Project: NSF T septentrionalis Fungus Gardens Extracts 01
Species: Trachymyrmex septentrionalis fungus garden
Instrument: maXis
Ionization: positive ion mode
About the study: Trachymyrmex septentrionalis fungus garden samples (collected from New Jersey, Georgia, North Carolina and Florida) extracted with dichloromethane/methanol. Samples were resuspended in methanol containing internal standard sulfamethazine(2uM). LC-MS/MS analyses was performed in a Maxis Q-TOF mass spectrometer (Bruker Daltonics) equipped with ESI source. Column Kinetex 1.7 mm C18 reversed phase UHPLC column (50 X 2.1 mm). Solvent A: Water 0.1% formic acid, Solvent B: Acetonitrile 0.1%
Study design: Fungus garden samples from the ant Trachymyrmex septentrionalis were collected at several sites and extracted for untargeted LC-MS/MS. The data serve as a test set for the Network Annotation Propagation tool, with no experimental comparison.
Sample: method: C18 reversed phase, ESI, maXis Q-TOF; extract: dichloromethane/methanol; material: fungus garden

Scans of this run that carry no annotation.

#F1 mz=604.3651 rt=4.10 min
strong (>30%): 183.118 219.131 221.139 227.062 231.096 255.099 256.109 259.107 261.017 262.020 268.947 307.959 322.118 336.195 341.217 343.188 347.159 357.984 359.097 382.003 403.183 414.168 443.041 482.711 487.875 489.003 508.019 512.007 533.310 535.180 548.128 553.509 558.300 588.259 601.345 601.827

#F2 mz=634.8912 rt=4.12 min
strong (>30%): 177.113
medium (5-30%): 203.129 210.071 219.124 222.145 226.040 243.115 245.143 254.142 319.138 328.203 336.168 336.189 353.214 354.097 371.233 398.184 404.160 417.974 435.233 436.920 439.247 470.207 499.101 508.274 551.818 551.943 574.527 586.226 598.363 602.351 608.275 613.323 617.272 617.420 633.082

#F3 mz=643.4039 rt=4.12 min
strong (>30%): 177.114 188.103 195.131 199.091 214.116 219.121 221.133 239.146 255.051 265.166 269.112 293.030 305.145 336.171 371.222 375.204 382.237 397.243 404.002 437.237 456.151 462.231 508.866 510.181 529.307 547.321 562.118 565.978 573.356 588.491 597.328 621.306

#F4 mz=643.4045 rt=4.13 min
strong (>30%): 177.109 188.103 219.121 221.138 336.177 359.127 394.115 413.005 556.708 562.604 617.378
medium (5-30%): 207.072 209.133 222.140 229.159 230.147 252.083 311.199 313.213 318.130 327.198 396.087 397.239 416.256 436.253 457.125 502.956 563.913 620.146

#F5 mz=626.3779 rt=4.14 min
strong (>30%): 168.078 177.111 221.142 232.163 263.095 282.140 285.084 319.013 323.260 327.663 340.109 342.120 362.031 408.189 414.128 421.309 433.267 436.675 437.895 447.120 451.171 481.260 489.054 527.855 552.334 555.862 582.914 584.802 589.866 593.217 599.255 606.375 623.027 623.390 623.856 624.269

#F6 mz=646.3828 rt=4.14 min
strong (>30%): 177.113 177.129 221.136 309.179 336.181 457.008 567.933 646.377
medium (5-30%): 210.071 210.117 276.081 278.163 289.164 311.114 325.127 327.212 343.174 351.159 353.206 397.248 436.821 438.245 512.827 543.191 582.138 585.445 591.028 597.516 601.276 611.349

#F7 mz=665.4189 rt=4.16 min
strong (>30%): 177.116 179.109 181.107 199.119 222.146 239.152 263.129 265.157 275.154 279.118 289.170 309.184 327.201 349.125 352.219 353.216 361.146 408.132 442.028 459.274 485.318 488.099 532.096 567.300 579.286 645.417 647.052 648.139

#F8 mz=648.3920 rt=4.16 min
strong (>30%): 177.114 195.122 216.120 219.126 222.138 232.121 265.164 316.189 330.203 336.184 355.223 360.190 385.948 393.215 407.074 407.135 435.278 441.203 463.164 472.043 493.123 515.199 522.721 523.788 545.198 563.215 579.191 591.930 603.036 606.253 611.831 622.326 634.987 645.842 646.313 646.854

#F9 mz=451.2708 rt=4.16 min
strong (>30%): 198.137 218.096 226.074 235.101 252.134 269.012 269.137 270.110 305.162 328.899 345.195 380.188 407.864 438.739

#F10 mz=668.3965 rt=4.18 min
strong (>30%): 199.120 219.128 220.080 221.144 223.148 232.122 265.165 285.130 287.102 331.189 375.234 393.299 415.851 433.206 435.225 439.196 463.261 495.975 508.260 515.469 588.170 591.355 641.324 641.392 657.387 664.026

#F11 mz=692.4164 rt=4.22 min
strong (>30%): 175.095 177.111 188.113 221.151 229.154 261.081 262.033 291.147 321.137 377.144 381.199 384.192 386.182 406.145 411.084 437.118 437.171 455.041 460.150 467.256 488.556 512.929 524.091 532.738 538.936 540.885 542.253 576.125 585.669 604.943 614.357 629.248 689.343 689.400 689.877 690.369

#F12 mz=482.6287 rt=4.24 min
strong (>30%): 177.114 183.038 193.069 194.955 199.121 213.062 256.993 275.046 309.111 360.195 371.187 374.237 375.197 376.197 393.227 409.025 421.138 445.180 445.673

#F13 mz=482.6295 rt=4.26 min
strong (>30%): 172.040 203.080 217.047 236.135 239.043 239.151 291.102 295.954 296.853 305.149 325.111 328.196 333.156 339.226 347.107 350.114 350.242 351.106 360.971 362.020 375.187 389.706 423.273 425.053 428.098 434.196 437.235 462.158 463.056

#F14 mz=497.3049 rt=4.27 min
strong (>30%): 208.150 247.085 257.163 263.993 289.917 293.082 317.008 321.158 333.999 349.195 357.117 372.215 379.053 379.139 392.072 393.208 437.237

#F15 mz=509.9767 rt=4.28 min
strong (>30%): 166.091 177.114 287.144 328.178 395.479 413.177 424.471 435.223 481.278

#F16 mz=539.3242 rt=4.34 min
strong (>30%): 166.095 177.111 195.123 210.120 219.118 220.035 221.137 223.146 261.128 268.154 305.155 386.159 393.212 405.145 413.903 443.731 463.251 483.231 512.768 525.293

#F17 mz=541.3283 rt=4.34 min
strong (>30%): 177.112 195.117 219.118 221.139 222.148 224.976 270.127 348.987 350.171 393.209 397.229 424.470 479.243 512.272 525.281

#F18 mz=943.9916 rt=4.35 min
strong (>30%): 943.989
medium (5-30%): 276.140 282.057 313.003 343.224 406.138 418.323 451.487 472.074 480.480 489.224 494.274 519.417 555.131 567.200 581.139 596.589 598.885 606.960 610.653 617.076 627.220 652.702 657.498 661.780 679.203 708.818 714.931 719.106 774.639 776.131 833.728 897.538 902.047 904.364 938.070

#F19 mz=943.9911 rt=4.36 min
strong (>30%): 944.004
medium (5-30%): 253.071 272.068 281.189 317.116 344.103 380.919 404.060 405.204 415.100 427.247 434.198 437.928 525.128 549.975 550.354 562.913 610.507 619.119 628.522 633.082 640.668 696.794 697.489 699.062 717.061 754.156 774.072 776.843 797.695 824.679 839.101 851.727 887.226 902.020 908.465

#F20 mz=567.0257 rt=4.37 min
strong (>30%): 177.121 188.103 199.091 221.138 239.150 241.116 243.153 251.077 283.180 314.689 339.167 406.008 435.229 435.998 437.241 446.225 481.267 522.267 523.267 531.123 537.284 540.686 548.278

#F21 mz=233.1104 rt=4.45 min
strong (>30%): 233.111
weak (<5%): 177.069 191.085

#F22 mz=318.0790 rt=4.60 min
strong (>30%): 318.080
medium (5-30%): 282.100 283.108
weak (<5%): 194.005 196.095 200.059 210.956 214.126 216.124 238.219 253.072 254.084 255.082 256.115 270.004 274.250 280.052 281.108 283.155 284.112 285.100 290.087 290.273

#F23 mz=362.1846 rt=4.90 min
strong (>30%): 185.016 203.024 221.032 248.109 267.093 285.103 331.070 360.229
medium (5-30%): 186.010 214.122 215.183 216.083 234.961 237.135 243.046 248.040 257.130 270.961 285.060 286.097 322.083 341.325 343.086

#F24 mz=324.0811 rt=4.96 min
strong (>30%): 190.031
medium (5-30%): 171.057 178.029 180.047 191.035 192.046 222.001 279.062 324.083
weak (<5%): 220.065 223.009

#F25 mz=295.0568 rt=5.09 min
strong (>30%): 175.086 176.022 178.031 190.033 191.039
medium (5-30%): 172.899 179.034 180.047 181.049 187.088 195.014 217.085 221.075 228.133 234.087 237.016 249.070 251.069 251.111 269.072 277.063 281.057 293.220 295.055
weak (<5%): 193.133

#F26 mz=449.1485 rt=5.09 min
strong (>30%): 337.024 393.087
medium (5-30%): 225.195 260.995 307.008 338.029 394.093
weak (<5%): 175.017

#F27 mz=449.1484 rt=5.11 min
strong (>30%): 337.023 393.084
medium (5-30%): 260.993 338.028 394.087
weak (<5%): 355.031

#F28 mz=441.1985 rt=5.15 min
strong (>30%): 441.201
medium (5-30%): 197.951 200.096 233.068 244.997 247.088 248.955 257.075 259.079 277.101 281.120 281.221 286.996 287.050 301.171 302.033 303.075 303.155 305.123 306.173 307.085 317.989 332.228 381.169 382.182 383.154 398.187 422.202 426.131 426.189 439.195
weak (<5%): 419.223

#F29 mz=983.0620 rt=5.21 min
strong (>30%): 922.008
medium (5-30%): 223.058 247.160 267.080 284.107 290.265 339.106 350.208 353.905 363.901 425.146 440.258 459.124 494.143 536.240 547.051 600.892 647.054 651.011 659.772 692.223 709.516 721.136 729.402 768.907 780.406 781.569 866.123 867.479 867.996 923.015 925.005 945.474 952.010 979.501 981.513

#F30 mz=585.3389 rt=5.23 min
strong (>30%): 202.105 324.219 371.217
medium (5-30%): 209.045 216.120 218.030 224.072 255.975 325.215 326.196 331.185 342.916 350.238 355.971 368.870 372.214 389.011 397.670 405.836 419.692 442.999 451.010 529.247 538.097 543.283
weak (<5%): 226.155 254.116 265.013 329.092 378.080 389.040 394.304 437.032 463.354 481.044 520.191

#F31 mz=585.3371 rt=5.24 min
strong (>30%): 371.217
medium (5-30%): 193.125 202.105 203.114 216.122 228.118 324.217 331.185 365.036 372.219 397.229 413.012 481.079 585.337
weak (<5%): 170.118 177.171 239.021 251.996 279.031 294.022 325.215 370.019 458.181 479.055 518.997

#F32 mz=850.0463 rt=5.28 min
strong (>30%): 808.008
medium (5-30%): 218.917 230.153 267.123 283.149 370.998 388.951 389.006 396.974 403.218 409.158 419.162 447.958 471.135 487.065 489.222 504.573 511.052 522.322 563.970 565.085 587.124 594.257 619.545 627.007 680.996 691.005 696.003 709.810 710.248 717.932 720.685 790.031 808.957 809.021 815.384

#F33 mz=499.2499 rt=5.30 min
strong (>30%): 499.249
medium (5-30%): 179.000 202.050 211.058 215.078 216.103 219.084 234.096 246.074 247.031 264.081 274.181 277.001 278.020 279.155 280.961 281.169 282.975 294.038 297.217 305.058 307.067 313.098 328.995 340.280 343.050 383.027 387.027 395.486 404.044 416.142 439.999 455.108 467.239 481.076 497.316

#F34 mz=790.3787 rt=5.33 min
strong (>30%): 267.122 387.180 409.161
medium (5-30%): 268.125 346.122 388.184
weak (<5%): 281.100 286.095

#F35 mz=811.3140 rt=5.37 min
strong (>30%): 409.165 425.136
medium (5-30%): 410.160 426.138 427.139

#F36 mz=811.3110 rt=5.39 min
strong (>30%): 425.137
medium (5-30%): 409.159 410.167 426.143 426.185 427.122

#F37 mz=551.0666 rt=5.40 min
strong (>30%): 416.103
medium (5-30%): 409.160 417.105 418.102 434.110
weak (<5%): 372.126 389.110

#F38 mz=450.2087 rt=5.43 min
strong (>30%): 390.190
medium (5-30%): 188.150 189.163 210.119 214.169 215.191 215.915 222.199 231.098 234.045 258.950 259.131 267.048 270.144 283.033 285.104 295.238 301.171 315.155 315.212 317.108 330.167 331.176 337.041 361.084 368.998 373.108 379.011 382.174 386.124 391.027 391.192 393.218 447.224 447.291 450.204

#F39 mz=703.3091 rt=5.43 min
strong (>30%): 409.164
medium (5-30%): 189.110 242.115 312.243 317.132 342.939 410.167 473.307 652.199
weak (<5%): 166.092 265.137 301.942 319.246 382.041 535.073 546.594 604.908 685.028

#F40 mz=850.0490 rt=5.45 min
strong (>30%): 807.992
medium (5-30%): 257.101 278.085 285.134 304.981 314.098 314.135 359.034 389.185 410.165 450.899 472.533 497.492 501.228 505.021 522.948 535.129 536.807 560.120 562.842 567.002 571.545 587.036 587.066 600.188 603.081 614.026 617.409 624.002 648.835 725.828 738.357 747.913 808.998 818.827 831.166
